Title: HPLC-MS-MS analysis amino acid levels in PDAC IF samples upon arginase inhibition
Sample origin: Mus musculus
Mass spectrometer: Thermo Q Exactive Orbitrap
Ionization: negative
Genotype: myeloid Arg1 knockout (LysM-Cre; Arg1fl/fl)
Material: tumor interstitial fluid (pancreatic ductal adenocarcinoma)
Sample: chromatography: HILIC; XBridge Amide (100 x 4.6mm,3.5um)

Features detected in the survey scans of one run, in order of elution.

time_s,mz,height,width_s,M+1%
241,331.2048,2.7e5,10,18
241,339.1454,2.6e5,10,17
241,237.1497,2.3e5,10,17
241,211.1705,2.2e5,10,-
241,128.0530,2.0e5,10,-
241,177.1650,1.9e5,10,-
241,157.9010,1.9e5,9,-
241,381.1842,9.7e4,12,-
241,146.0249,7.1e4,22,-
241,393.2050,6.9e4,10,-
241,245.1395,5.9e4,15,-
241,404.1903,5.0e4,9,-
241,476.9218,4.5e4,6,-
241,185.0819,4.2e4,18,-
241,169.0872,4.0e4,15,-
241,315.1006,3.9e4,11,-
241,249.1496,3.9e4,7,-
241,253.1812,3.3e4,15,-
241,283.2280,3.1e4,15,-
241,248.0799,2.9e4,7,-
241,162.9029,2.8e4,9,-
241,199.1341,2.2e4,7,-
241,119.0391,2.1e4,13,-
242,401.0413,5.2e5,12,17
242,136.0166,3.5e4,12,-
242,274.2025,3.1e4,6,-
244,376.9968,3.8e5,12,11
244,209.1548,9.9e4,10,-
244,185.1548,8.2e4,13,-
244,249.0323,5.0e4,11,-
244,253.0508,4.5e4,9,-
244,255.1967,3.5e4,13,-
244,419.3161,2.7e4,9,-
244,121.0140,2.3e4,152,-
245,267.1965,5.2e5,9,16
245,178.8806,4.5e5,9,-
245,146.9084,3.7e5,16,-
245,155.8743,2.6e5,13,-
245,180.8790,1.7e5,8,-
245,157.8722,1.3e5,12,-
245,359.2229,1.1e5,15,27
245,164.8911,1.1e5,15,-
245,114.9363,9.5e4,9,-
245,417.1559,8.1e4,16,25
245,404.0161,7.3e4,12,-
245,141.0112,7.0e4,32,-
245,141.0124,6.2e4,15,-
245,156.9977,5.8e4,18,-
245,281.2125,4.9e4,12,-
245,61.0202,4.7e4,6,-
245,233.0123,3.9e4,15,-
245,291.1450,3.6e4,18,-
245,159.8695,3.4e4,11,-
245,197.0932,2.9e4,53,-
245,207.1392,2.8e4,12,-
245,477.1768,2.7e4,13,-
247,116.9072,5.0e5,15,-
247,162.8941,3.4e5,16,-
247,160.8970,3.3e5,15,-
247,148.9067,1.7e5,16,-
247,120.9012,1.6e5,13,-
247,453.1328,5.0e4,16,-
247,194.9887,4.0e4,13,-
247,299.0062,3.4e4,22,-
247,455.0127,3.0e4,6,-
247,189.1285,2.7e4,8,-
247,150.0562,2.5e4,18,-
247,112.9816,2.2e4,7,-
247,132.0568,1.9e4,8,-
249,123.0453,4.9e5,14,7
249,118.9042,4.2e5,15,-
249,227.9973,2.4e4,8,-
250,68.9958,1.5e5,14,-
250,257.1758,5.4e4,12,-
250,175.1492,4.2e4,14,-
250,168.9142,1.8e4,13,-
250,313.1812,1.7e4,6,-
250,187.0017,1.6e4,10,-
252,243.1965,2.9e5,12,16
252,447.1348,1.6e5,12,23
252,173.9868,7.2e4,16,-
252,249.8079,6.9e4,10,-
252,217.0170,5.6e4,13,-
252,277.1575,3.5e4,13,-
252,339.1580,2.9e4,6,-
252,315.1731,2.8e4,6,-
252,154.0372,2.6e4,10,-
253,171.1392,3.0e5,12,10
253,247.8098,1.6e5,10,-
253,118.0412,1.6e5,12,-
253,126.8998,1.3e5,4,-
253,468.9322,1.1e5,10,-
253,218.9968,6.4e4,16,-
253,261.0073,5.1e4,16,-
253,154.0512,3.2e4,12,-
253,126.9132,2.9e4,14,-
253,416.3749,2.7e4,7,-
253,146.9659,2.4e4,15,-
253,96.9220,1.7e4,13,-
253,211.9311,1.5e4,9,-
